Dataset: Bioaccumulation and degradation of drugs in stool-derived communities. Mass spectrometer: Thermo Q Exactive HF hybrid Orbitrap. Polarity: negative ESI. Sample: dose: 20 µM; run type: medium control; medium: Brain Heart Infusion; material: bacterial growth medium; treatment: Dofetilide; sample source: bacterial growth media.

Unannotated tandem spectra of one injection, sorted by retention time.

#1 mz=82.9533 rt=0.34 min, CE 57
strong (>30%): 82.953
medium (5-30%): 66.958

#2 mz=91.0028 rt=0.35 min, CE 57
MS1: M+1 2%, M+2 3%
strong (>30%): 88.122 72.187 69.572 66.175

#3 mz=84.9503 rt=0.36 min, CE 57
strong (>30%): 84.950
medium (5-30%): 68.955
weak (<5%): 67.118 56.707

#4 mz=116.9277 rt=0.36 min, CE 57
strong (>30%): 116.928 99.925
medium (5-30%): 73.028
weak (<5%): 111.014

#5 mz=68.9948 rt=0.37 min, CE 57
strong (>30%): 68.995
weak (<5%): 67.422

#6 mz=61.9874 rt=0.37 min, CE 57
strong (>30%): 61.987
weak (<5%): 54.722 52.828

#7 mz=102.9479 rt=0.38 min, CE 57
strong (>30%): 87.924 57.265 56.849

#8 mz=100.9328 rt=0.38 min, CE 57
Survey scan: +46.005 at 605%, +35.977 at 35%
strong (>30%): 58.481

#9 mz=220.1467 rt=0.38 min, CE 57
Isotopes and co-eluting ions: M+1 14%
strong (>30%): 220.147
medium (5-30%): 205.123 204.116 148.052
weak (<5%): 120.090

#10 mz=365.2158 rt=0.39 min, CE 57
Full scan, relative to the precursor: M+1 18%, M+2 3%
strong (>30%): 180.042 148.052
medium (5-30%): 365.216 179.016 146.982 98.122 96.058

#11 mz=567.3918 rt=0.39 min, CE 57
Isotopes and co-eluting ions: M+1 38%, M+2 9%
strong (>30%): 362.444 284.155 168.874 105.084

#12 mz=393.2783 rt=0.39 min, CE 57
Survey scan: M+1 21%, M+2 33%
strong (>30%): 248.652 220.998 132.734 114.365 61.687 58.404

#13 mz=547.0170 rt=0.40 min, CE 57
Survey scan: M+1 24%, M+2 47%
strong (>30%): 470.356 290.182 150.182 96.935 78.917 74.015

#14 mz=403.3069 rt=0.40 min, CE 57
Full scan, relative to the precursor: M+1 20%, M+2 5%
strong (>30%): 354.333 341.219 330.289 292.740 230.266 171.214 78.888 72.975

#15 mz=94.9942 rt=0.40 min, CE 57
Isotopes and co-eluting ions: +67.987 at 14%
strong (>30%): 94.994
medium (5-30%): 84.009 74.108 62.332

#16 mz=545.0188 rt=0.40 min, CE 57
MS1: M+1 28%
strong (>30%): 278.113 267.871 124.656 92.890 69.652 59.268 54.701

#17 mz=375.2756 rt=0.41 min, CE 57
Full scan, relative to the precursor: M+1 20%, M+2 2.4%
strong (>30%): 83.619 53.198

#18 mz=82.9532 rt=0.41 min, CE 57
strong (>30%): 82.953
medium (5-30%): 66.958

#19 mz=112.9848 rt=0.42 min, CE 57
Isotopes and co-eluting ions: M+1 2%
strong (>30%): 68.995
weak (<5%): 112.985

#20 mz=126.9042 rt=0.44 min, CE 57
strong (>30%): 1515.863 1454.867 660.502 206.595

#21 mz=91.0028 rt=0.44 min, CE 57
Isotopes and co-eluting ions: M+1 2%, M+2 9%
strong (>30%): 68.558

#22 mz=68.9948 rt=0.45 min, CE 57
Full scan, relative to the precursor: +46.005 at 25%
strong (>30%): 68.995
medium (5-30%): 63.527 55.335

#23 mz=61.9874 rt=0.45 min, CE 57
strong (>30%): 61.987
weak (<5%): 52.001

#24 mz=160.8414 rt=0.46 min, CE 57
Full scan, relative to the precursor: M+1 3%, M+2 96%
strong (>30%): 160.842
weak (<5%): 118.468 81.952 79.956 74.745 58.740 57.129

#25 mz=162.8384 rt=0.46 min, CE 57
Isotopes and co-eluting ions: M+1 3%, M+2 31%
strong (>30%): 162.839
weak (<5%): 156.994 118.992 57.923

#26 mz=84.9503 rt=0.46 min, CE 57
strong (>30%): 84.950
medium (5-30%): 68.955
weak (<5%): 81.903 80.076 52.960

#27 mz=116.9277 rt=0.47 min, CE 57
strong (>30%): 116.928 99.925
medium (5-30%): 73.028
weak (<5%): 68.725 67.388 67.311 57.314

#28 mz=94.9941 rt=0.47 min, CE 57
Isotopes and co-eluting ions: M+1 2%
strong (>30%): 94.994
medium (5-30%): 63.504

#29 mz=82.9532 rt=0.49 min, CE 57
strong (>30%): 82.953
medium (5-30%): 66.958
weak (<5%): 50.963

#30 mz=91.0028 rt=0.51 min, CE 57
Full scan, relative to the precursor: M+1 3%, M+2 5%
strong (>30%): 86.485 75.819 61.613 60.377
